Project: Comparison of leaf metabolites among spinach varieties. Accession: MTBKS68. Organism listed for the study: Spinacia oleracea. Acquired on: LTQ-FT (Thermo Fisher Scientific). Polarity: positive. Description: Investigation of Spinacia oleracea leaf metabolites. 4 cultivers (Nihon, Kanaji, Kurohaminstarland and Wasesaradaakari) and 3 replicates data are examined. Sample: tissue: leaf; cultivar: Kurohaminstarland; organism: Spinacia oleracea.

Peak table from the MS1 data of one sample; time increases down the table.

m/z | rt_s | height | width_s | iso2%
692.820 | 1883 | 2.0e4 | 29 | -
808.141 | 1883 | 9.9e3 | 17 | -
359.752 | 1883 | 9.1e3 | 30 | -
1103.699 | 1883 | 5.9e3 | 12 | -
142.097 | 1885 | 2.2e4 | 16 | -
844.806 | 1885 | 2.2e4 | 20 | -
692.677 | 1885 | 2.2e4 | 32 | -
970.148 | 1885 | 2.1e4 | 48 | -
394.315 | 1885 | 1.0e4 | 22 | -
223.452 | 1885 | 7.2e3 | 28 | -
1045.363 | 1887 | 3.1e4 | 32 | -
266.232 | 1887 | 2.9e4 | 6 | -
844.975 | 1887 | 1.9e4 | 17 | -
1211.179 | 1887 | 1.2e4 | 15 | -
224.185 | 1887 | 1.1e4 | 46 | -
810.934 | 1887 | 9.8e3 | 46 | -
808.442 | 1887 | 8.9e3 | 28 | -
1013.569 | 1889 | 2.2e4 | 53 | -
843.972 | 1889 | 1.5e4 | 11 | -
969.324 | 1889 | 1.2e4 | 26 | -
269.811 | 1889 | 8.8e3 | 33 | -
377.034 | 1889 | 5.3e3 | 17 | -
377.041 | 1891 | 4.7e4 | 71 | -
844.140 | 1891 | 4.3e4 | 47 | -
236.184 | 1891 | 3.9e4 | 17 | -
1013.368 | 1891 | 3.4e4 | 36 | -
379.038 | 1891 | 3.2e4 | 39 | -
1120.728 | 1891 | 1.1e4 | 13 | -
521.092 | 1891 | 7.6e3 | 36 | -
713.170 | 1893 | 5.4e4 | 11 | -
1012.766 | 1893 | 2.3e4 | 64 | -
142.097 | 1893 | 1.9e4 | 15 | -
808.421 | 1893 | 6.4e3 | 37 | -
1045.163 | 1895 | 3.7e4 | 36 | -
1044.761 | 1895 | 3.0e4 | 32 | -
1045.564 | 1895 | 1.7e4 | 30 | -
541.281 | 1898 | 2.5e4 | 26 | -
551.350 | 1898 | 1.1e4 | 23 | -
235.183 | 1898 | 1.1e4 | 17 | -
844.475 | 1900 | 5.7e4 | 30 | -
844.307 | 1900 | 5.2e4 | 61 | -
1012.968 | 1900 | 3.7e4 | 32 | -
1044.962 | 1900 | 3.5e4 | 34 | -
249.206 | 1900 | 1.4e4 | 36 | -
1012.565 | 1900 | 1.4e4 | 49 | -
394.318 | 1900 | 1.3e4 | 19 | -
818.409 | 1900 | 7.1e3 | 27 | -
1013.168 | 1902 | 3.8e4 | 57 | -
1013.769 | 1902 | 1.3e4 | 15 | -
1045.763 | 1902 | 1.2e4 | 28 | -
784.583 | 1902 | 8.8e3 | 15 | -
347.076 | 1902 | 7.5e3 | 26 | -
405.209 | 1902 | 7.3e3 | 101 | -
1132.733 | 1904 | 8.0e3 | 32 | -
540.598 | 1904 | 6.8e3 | 23 | -
1140.649 | 1904 | 5.7e3 | 15 | -
683.159 | 1906 | 1.3e4 | 11 | -
143.118 | 1909 | 7.0e3 | 22 | -
379.038 | 1911 | 2.5e4 | 19 | -
235.165 | 1911 | 9.6e3 | 25 | -
610.266 | 1911 | 6.3e3 | 23 | -
377.037 | 1911 | 6.1e3 | 33 | -
844.267 | 1911 | 6.0e3 | 30 | -
142.097 | 1913 | 2.6e4 | 29 | -
188.019 | 1913 | 9.6e3 | 47 | -
810.447 | 1913 | 5.2e3 | 31 | -
570.825 | 1917 | 6.8e3 | 17 | -
944.484 | 1919 | 2.6e4 | 11 | -
304.637 | 1919 | 4.0e3 | 17 | -
266.232 | 1921 | 2.8e4 | 19 | -
1140.654 | 1921 | 8.3e3 | 9 | -
189.017 | 1921 | 6.2e3 | 32 | -
609.261 | 1923 | 1.5e4 | 68 | -
224.185 | 1923 | 8.6e3 | 17 | -
810.933 | 1923 | 8.3e3 | 32 | -
236.184 | 1927 | 3.5e4 | 36 | -
844.808 | 1927 | 3.2e4 | 25 | -
379.038 | 1927 | 3.0e4 | 16 | -
553.261 | 1927 | 1.4e4 | 46 | -
1124.679 | 1927 | 8.3e3 | 65 | -
266.232 | 1929 | 3.7e4 | 17 | -
469.353 | 1929 | 3.4e4 | 79 | -
382.029 | 1929 | 1.1e4 | 54 | -
188.019 | 1931 | 8.6e3 | 24 | -
359.076 | 1931 | 6.7e3 | 17 | -
324.206 | 1933 | 6.5e3 | 22 | -
348.570 | 1935 | 2.5e4 | 7 | -
812.417 | 1935 | 1.0e4 | 64 | -
224.185 | 1935 | 9.4e3 | 32 | -
551.350 | 1937 | 8.0e3 | 15 | -
607.264 | 1939 | 9.6e3 | 39 | -
759.542 | 1939 | 8.3e3 | 43 | -
347.076 | 1939 | 5.8e3 | 23 | -
797.431 | 1940 | 2.3e4 | 9 | -
142.097 | 1940 | 2.3e4 | 33 | -
844.140 | 1940 | 1.8e4 | 19 | -
1495.703 | 1940 | 1.6e4 | 31 | -
540.933 | 1940 | 7.0e3 | 11 | -
188.019 | 1940 | 5.9e3 | 25 | -
814.458 | 1942 | 2.5e4 | 8 | -
810.900 | 1942 | 1.4e4 | 17 | -
266.232 | 1946 | 3.3e4 | 25 | -
236.184 | 1946 | 3.0e4 | 21 | -
361.091 | 1946 | 7.9e3 | 43 | -
189.018 | 1946 | 5.8e3 | 28 | -
249.206 | 1950 | 1.5e4 | 39 | -
394.326 | 1950 | 1.2e4 | 29 | -
439.357 | 1952 | 5.0e4 | 10 | -
633.399 | 1952 | 2.6e4 | 8 | -
940.490 | 1952 | 1.8e4 | 10 | -
761.410 | 1952 | 1.6e4 | 8 | -
540.600 | 1952 | 5.4e3 | 45 | -
376.042 | 1954 | 1.6e4 | 12 | -
359.076 | 1954 | 5.9e3 | 36 | -
377.041 | 1956 | 4.2e4 | 16 | -
188.019 | 1956 | 8.6e3 | 14 | -
667.128 | 1958 | 2.2e4 | 10 | -
844.640 | 1958 | 1.1e4 | 10 | -
235.182 | 1962 | 1.9e4 | 10 | -
839.497 | 1962 | 9.2e3 | 22 | -
378.031 | 1964 | 2.4e4 | 42 | -
394.331 | 1966 | 1.0e4 | 24 | -
304.641 | 1966 | 8.4e3 | 39 | -
143.118 | 1968 | 6.6e3 | 73 | -
379.038 | 1970 | 3.1e4 | 38 | -
235.165 | 1970 | 8.3e3 | 43 | -
361.091 | 1970 | 5.7e3 | 8 | -
380.036 | 1970 | 4.2e3 | 34 | -
376.029 | 1972 | 2.1e4 | 361 | -
376.042 | 1972 | 1.8e4 | 14 | -
992.701 | 1972 | 7.1e3 | 42 | -
316.284 | 1974 | 4.9e4 | 6 | -
266.232 | 1976 | 3.3e4 | 38 | -
1241.190 | 1976 | 1.7e4 | 16 | -
609.262 | 1976 | 1.5e4 | 69 | -
188.019 | 1976 | 9.5e3 | 48 | -
992.930 | 1976 | 8.8e3 | 24 | -
377.041 | 1978 | 4.0e4 | 14 | -
1240.939 | 1978 | 1.3e4 | 61 | -
540.930 | 1978 | 5.5e3 | 24 | -
736.490 | 1980 | 4.6e3 | 10 | -
993.555 | 1984 | 4.6e4 | 58 | -
266.232 | 1984 | 2.9e4 | 32 | -
810.399 | 1984 | 1.7e4 | 79 | -
142.097 | 1984 | 1.6e4 | 10 | -
993.956 | 1984 | 1.3e4 | 44 | -
1241.440 | 1984 | 1.1e4 | 59 | -
993.102 | 1984 | 8.3e3 | 74 | -
810.948 | 1984 | 5.5e3 | 20 | -
142.097 | 1986 | 2.3e4 | 32 | -
236.184 | 1988 | 3.5e4 | 50 | -
224.185 | 1988 | 1.1e4 | 22 | -
347.076 | 1988 | 6.9e3 | 18 | -
609.300 | 1988 | 6.6e3 | 115 | -
810.879 | 1990 | 1.6e4 | 365 | -
381.035 | 1990 | 1.2e4 | 10 | -
839.497 | 1990 | 9.3e3 | 40 | -
391.284 | 1990 | 8.6e3 | 30 | -
1495.703 | 1992 | 1.2e4 | 166 | -
235.165 | 1992 | 1.1e4 | 24 | -
1241.691 | 1992 | 9.2e3 | 20 | -
993.306 | 1992 | 6.9e3 | 48 | -
1103.701 | 1992 | 6.4e3 | 28 | -
928.490 | 1994 | 3.0e4 | 10 | -
249.206 | 1994 | 1.6e4 | 70 | -
651.134 | 1998 | 5.2e4 | 12 | -
992.552 | 1998 | 2.9e4 | 58 | -
379.038 | 1998 | 2.8e4 | 14 | -
224.185 | 1998 | 1.1e4 | 33 | -
540.599 | 1998 | 5.3e3 | 34 | -
1120.726 | 2000 | 9.4e3 | 91 | -
540.620 | 2000 | 6.7e3 | 16 | -
143.118 | 2000 | 6.1e3 | 11 | -
236.184 | 2002 | 3.1e4 | 16 | -
609.263 | 2002 | 1.4e4 | 44 | -
355.578 | 2002 | 9.6e3 | 8 | -
198.185 | 2002 | 6.9e3 | 77 | -
359.076 | 2002 | 6.5e3 | 12 | -
415.197 | 2004 | 1.0e4 | 12 | -
607.264 | 2006 | 9.5e3 | 50 | -
553.261 | 2006 | 8.0e3 | 28 | -
992.904 | 2008 | 8.0e3 | 60 | -
188.020 | 2008 | 7.1e3 | 49 | -
142.097 | 2012 | 1.9e4 | 12 | -
759.556 | 2012 | 5.0e3 | 12 | -
377.041 | 2014 | 3.7e4 | 12 | -
740.491 | 2016 | 5.8e3 | 12 | -
856.395 | 2018 | 1.9e4 | 12 | -
188.019 | 2018 | 8.2e3 | 39 | -
142.097 | 2020 | 2.2e4 | 23 | -
839.369 | 2020 | 1.7e4 | 15 | -
810.898 | 2020 | 1.2e4 | 26 | -
1133.740 | 2020 | 8.1e3 | 23 | -
379.285 | 2022 | 8.1e3 | 13 | -
1140.654 | 2022 | 8.1e3 | 34 | -
540.934 | 2024 | 4.4e3 | 13 | -
377.041 | 2026 | 4.3e4 | 11 | -
612.207 | 2027 | 1.7e4 | 152 | -
266.232 | 2029 | 3.3e4 | 35 | -
361.091 | 2029 | 1.1e4 | 23 | -
236.184 | 2033 | 3.3e4 | 25 | -
795.415 | 2033 | 2.7e4 | 10 | -
249.206 | 2033 | 1.3e4 | 14 | -
812.418 | 2033 | 9.7e3 | 74 | -
1004.572 | 2033 | 7.6e3 | 20 | -
540.599 | 2033 | 5.0e3 | 16 | -
825.390 | 2035 | 2.4e4 | 16 | -
842.416 | 2035 | 1.3e4 | 16 | -
553.260 | 2035 | 8.4e3 | 70 | -
143.118 | 2035 | 4.7e3 | 10 | -
379.038 | 2037 | 3.0e4 | 39 | -
988.504 | 2037 | 1.3e4 | 12 | -
224.185 | 2037 | 1.1e4 | 76 | -
142.097 | 2039 | 1.9e4 | 16 | -
810.448 | 2039 | 4.7e3 | 24 | -
249.206 | 2041 | 1.4e4 | 23 | -
649.394 | 2043 | 4.0e4 | 10 | -
798.462 | 2043 | 2.3e4 | 8 | -
235.182 | 2043 | 1.5e4 | 12 | -
318.300 | 2045 | 1.5e4 | 12 | -
599.409 | 2045 | 8.2e3 | 35 | -
394.298 | 2047 | 8.8e3 | 12 | -
378.026 | 2049 | 1.6e4 | 82 | -
609.262 | 2049 | 1.4e4 | 60 | -
235.165 | 2049 | 1.3e4 | 39 | -
236.184 | 2051 | 3.7e4 | 45 | -
142.097 | 2051 | 2.2e4 | 14 | -
540.601 | 2051 | 7.2e3 | 18 | -
280.248 | 2053 | 7.5e3 | 35 | -
207.159 | 2053 | 5.2e3 | 12 | -
376.042 | 2055 | 1.8e4 | 12 | -
726.359 | 2055 | 1.0e4 | 79 | -
347.076 | 2055 | 6.1e3 | 17 | -
324.206 | 2055 | 5.1e3 | 16 | -
758.551 | 2057 | 7.8e3 | 20 | -
198.185 | 2057 | 5.3e3 | 15 | -
810.399 | 2061 | 2.1e4 | 55 | -
609.262 | 2061 | 1.3e4 | 69 | -
607.264 | 2061 | 9.8e3 | 51 | -
711.154 | 2063 | 3.9e4 | 11 | -
143.118 | 2063 | 6.2e3 | 13 | -
1118.652 | 2063 | 4.8e3 | 13 | -
1139.650 | 2065 | 1.3e4 | 87 | -
382.029 | 2065 | 1.1e4 | 43 | -
857.527 | 2065 | 5.6e3 | 21 | -
469.353 | 2067 | 4.5e4 | 202 | -
266.232 | 2067 | 3.3e4 | 10 | -
379.038 | 2067 | 2.9e4 | 99 | -
1123.676 | 2067 | 2.1e4 | 83 | -
376.043 | 2067 | 2.0e4 | 8 | -
142.097 | 2069 | 2.0e4 | 21 | -
394.320 | 2072 | 7.0e3 | 15 | -
1132.735 | 2076 | 1.1e4 | 16 | -
188.019 | 2076 | 8.2e3 | 37 | -
681.144 | 2078 | 4.7e4 | 10 | -
377.041 | 2078 | 4.0e4 | 26 | -
810.432 | 2078 | 1.1e4 | 14 | -
1004.322 | 2080 | 4.2e4 | 68 | -
1120.727 | 2080 | 1.3e4 | 96 | -
188.020 | 2080 | 6.4e3 | 10 | -
759.590 | 2080 | 5.7e3 | 52 | -
1004.823 | 2082 | 2.1e4 | 37 | -
1003.821 | 2082 | 1.7e4 | 19 | -
859.532 | 2082 | 8.2e3 | 45 | -
759.556 | 2082 | 6.2e3 | 64 | -
1029.326 | 2085 | 9.6e3 | 15 | -
1021.935 | 2085 | 7.8e3 | 21 | -
235.165 | 2087 | 1.1e4 | 10 | -
1277.168 | 2089 | 2.9e4 | 21 | -
1029.528 | 2089 | 1.1e4 | 23 | -
377.041 | 2091 | 4.5e4 | 6 | -
1276.917 | 2091 | 3.3e4 | 25 | -
1004.071 | 2091 | 2.8e4 | 61 | -
470.357 | 2091 | 2.2e4 | 146 | -
347.076 | 2091 | 6.5e3 | 21 | -
811.402 | 2093 | 9.3e3 | 27 | -
188.019 | 2093 | 9.1e3 | 19 | -
1276.667 | 2095 | 2.2e4 | 21 | -
249.206 | 2095 | 1.3e4 | 50 | -
266.232 | 2097 | 3.1e4 | 37 | -
1238.017 | 2099 | 1.9e4 | 15 | -
1238.352 | 2099 | 1.6e4 | 17 | -
1005.075 | 2099 | 1.4e4 | 11 | -
1029.729 | 2099 | 1.4e4 | 19 | -
188.019 | 2099 | 7.8e3 | 13 | -
610.264 | 2099 | 5.6e3 | 25 | -
742.528 | 2099 | 5.5e3 | 33 | -
142.097 | 2101 | 2.2e4 | 15 | -
394.326 | 2101 | 1.4e4 | 27 | -
304.641 | 2101 | 1.0e4 | 58 | -
228.196 | 2101 | 9.7e3 | 19 | -
380.023 | 2104 | 6.2e3 | 19 | -
391.284 | 2108 | 7.6e3 | 70 | -
1124.679 | 2110 | 1.3e4 | 42 | -
415.198 | 2110 | 8.6e3 | 14 | -
810.934 | 2112 | 8.4e3 | 29 | -
377.041 | 2116 | 3.7e4 | 33 | -
235.165 | 2116 | 1.1e4 | 66 | -
359.076 | 2116 | 8.6e3 | 40 | -
1005.071 | 2116 | 7.0e3 | 33 | -
540.598 | 2116 | 6.0e3 | 22 | -
740.494 | 2116 | 5.4e3 | 23 | -
188.019 | 2118 | 1.1e4 | 14 | -
803.658 | 2118 | 1.1e4 | 23 | -
1103.698 | 2118 | 9.8e3 | 39 | -
394.323 | 2118 | 9.7e3 | 16 | -
759.590 | 2118 | 8.2e3 | 27 | -
810.951 | 2118 | 4.8e3 | 18 | -
876.559 | 2122 | 5.1e3 | 14 | -
266.232 | 2124 | 2.8e4 | 20 | -
378.026 | 2124 | 1.5e4 | 109 | -
810.899 | 2124 | 1.1e4 | 8 | -
711.495 | 2124 | 7.0e3 | 27 | -
914.510 | 2128 | 4.7e4 | 10 | -
236.184 | 2128 | 3.0e4 | 18 | -
439.357 | 2128 | 2.2e4 | 8 | -
142.097 | 2128 | 2.0e4 | 35 | -
304.641 | 2130 | 8.4e3 | 37 | -
379.277 | 2130 | 5.4e3 | 20 | -
541.281 | 2132 | 2.5e4 | 212 | -
378.031 | 2132 | 2.1e4 | 45 | -
188.020 | 2132 | 7.3e3 | 25 | -
812.419 | 2134 | 7.9e3 | 33 | -
377.041 | 2136 | 4.6e4 | 61 | -
236.184 | 2136 | 3.5e4 | 43 | -
188.019 | 2136 | 8.8e3 | 16 | -
280.248 | 2136 | 7.6e3 | 23 | -
826.383 | 2138 | 1.3e4 | 21 | -
826.405 | 2138 | 9.9e3 | 12 | -
823.374 | 2143 | 5.4e4 | 18 | -
266.232 | 2143 | 3.8e4 | 6 | -
840.401 | 2143 | 3.7e4 | 21 | -
809.378 | 2143 | 1.7e4 | 16 | -
809.359 | 2143 | 1.5e4 | 16 | -
837.549 | 2145 | 9.4e3 | 49 | -
823.337 | 2145 | 8.7e3 | 14 | -
376.042 | 2149 | 1.9e4 | 18 | -
609.263 | 2149 | 1.6e4 | 85 | -
810.381 | 2149 | 1.4e4 | 10 | -
840.500 | 2151 | 9.2e3 | 47 | -
761.578 | 2151 | 9.0e3 | 55 | -
551.350 | 2151 | 8.6e3 | 8 | -
617.419 | 2155 | 5.6e4 | 14 | -
198.185 | 2155 | 7.5e3 | 33 | -
659.363 | 2159 | 5.0e4 | 10 | -
142.097 | 2159 | 2.4e4 | 16 | -
810.901 | 2159 | 2.2e4 | 17 | -
610.211 | 2159 | 1.1e4 | 55 | -
359.076 | 2159 | 6.3e3 | 12 | -
678.391 | 2159 | 6.2e3 | 8 | -
1455.413 | 2161 | 1.6e4 | 13 | -
694.375 | 2161 | 1.2e4 | 10 | -
726.359 | 2161 | 8.4e3 | 45 | -
1092.251 | 2161 | 8.3e3 | 19 | -
188.019 | 2161 | 8.2e3 | 48 | -
1101.551 | 2163 | 2.3e4 | 13 | -
1101.803 | 2163 | 2.2e4 | 15 | -
843.454 | 2163 | 1.5e4 | 17 | -
381.035 | 2163 | 1.4e4 | 39 | -
609.299 | 2163 | 6.5e3 | 60 | -
379.276 | 2163 | 6.0e3 | 28 | -
235.182 | 2165 | 1.9e4 | 9 | -
1092.504 | 2165 | 1.3e4 | 13 | -
742.528 | 2165 | 9.7e3 | 25 | -
1091.813 | 2167 | 3.8e4 | 19 | -
249.206 | 2167 | 3.2e4 | 17 | -
610.264 | 2167 | 5.3e3 | 23 | -
824.378 | 2169 | 6.4e3 | 8 | -
540.620 | 2169 | 5.5e3 | 11 | -
610.308 | 2169 | 4.4e3 | 17 | -
810.433 | 2174 | 9.2e3 | 51 | -
540.946 | 2176 | 5.3e4 | 406 | -
404.206 | 2176 | 4.7e4 | 6 | -
280.248 | 2176 | 2.8e4 | 12 | -
780.555 | 2176 | 9.8e3 | 15 | -
812.418 | 2176 | 8.7e3 | 8 | -
236.184 | 2178 | 2.3e4 | 18 | -
995.453 | 2178 | 1.8e4 | 11 | -
432.237 | 2178 | 1.0e4 | 11 | -
622.273 | 2178 | 9.9e3 | 21 | -
1132.738 | 2178 | 7.9e3 | 15 | -
762.210 | 2179 | 3.7e4 | 14 | 71
790.378 | 2179 | 1.6e4 | 8 | -
609.263 | 2179 | 1.3e4 | 54 | -
294.264 | 2179 | 1.3e4 | 13 | -
266.228 | 2179 | 1.1e4 | 20 | -
1103.701 | 2179 | 5.9e3 | 17 | -
418.222 | 2181 | 2.7e4 | 11 | -
280.248 | 2181 | 2.6e4 | 11 | -
391.284 | 2181 | 5.6e3 | 11 | -
540.934 | 2181 | 4.7e3 | 18 | -
142.097 | 2183 | 2.3e4 | 30 | -
781.436 | 2183 | 1.7e4 | 8 | -
785.588 | 2183 | 1.3e4 | 36 | -
553.595 | 2183 | 8.9e3 | 40 | -
379.286 | 2189 | 1.1e4 | 86 | -
376.042 | 2191 | 1.8e4 | 24 | -
761.575 | 2191 | 1.2e4 | 7 | -
840.500 | 2192 | 9.5e3 | 14 | -
126.542 | 2194 | 5.6e4 | 10 | -
